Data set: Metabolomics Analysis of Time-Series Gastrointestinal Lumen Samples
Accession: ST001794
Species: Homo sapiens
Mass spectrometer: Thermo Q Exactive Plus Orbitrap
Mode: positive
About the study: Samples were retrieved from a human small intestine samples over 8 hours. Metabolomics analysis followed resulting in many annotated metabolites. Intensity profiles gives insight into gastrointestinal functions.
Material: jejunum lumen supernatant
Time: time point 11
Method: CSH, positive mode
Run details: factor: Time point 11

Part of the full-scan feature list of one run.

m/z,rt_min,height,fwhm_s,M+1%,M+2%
566.8907,11.67,1.8e5,23,-,-
334.2366,11.67,1.7e5,18,-,-
776.8137,11.67,1.1e5,6,-,-
430.2452,11.68,2.1e5,16,-,-
804.5492,11.68,1.8e5,6,-,-
472.9039,11.69,6.8e5,194,-,-
718.8551,11.69,1.3e5,3,-,-
449.3392,11.70,3.1e5,19,-,-
315.2113,11.70,3.2e5,51,-,-
530.8626,11.70,2.9e5,37,-,-
480.8425,11.70,1.2e5,4,-,-
215.1058,11.71,1.2e5,2,-,-
213.1919,11.71,1.2e5,18,-,-
216.9235,11.72,8.1e5,211,-,-
420.8866,11.72,5.9e5,211,-,-
702.8660,11.72,1.8e5,7,-,-
682.8084,11.72,1.6e5,2,-,-
243.9427,11.72,1.5e5,3,-,-
600.8479,11.72,1.3e5,3,-,-
488.8744,11.73,5.2e5,114,-,-
624.8507,11.73,1.3e5,3,-,-
342.8701,11.73,1.1e5,3,-,-
214.1453,11.73,6.4e5,3,18,-
498.9030,11.73,3.7e5,108,-,-
546.8336,11.73,1.5e5,5,-,-
196.1597,11.73,1.5e5,2,-,-
1119.9331,11.73,1.5e5,4,83,-
458.4221,11.73,1.4e5,4,-,-
1063.9603,11.74,2.2e5,3,56,-
354.8960,11.74,1.8e5,12,-,-
160.0151,11.74,1.6e5,3,-,-
481.4004,11.74,1.2e5,9,-,-
214.1130,11.76,2.4e5,5,-,-
1060.0069,11.76,2.4e5,5,26,-
410.8578,11.76,1.9e5,20,-,-
302.1990,11.76,1.1e5,4,-,-
214.1481,11.76,8.5e5,23,-,-
352.8990,11.77,4.9e5,211,-,-
214.9577,11.77,1.9e5,5,-,-
422.3281,11.77,1.6e5,7,-,-
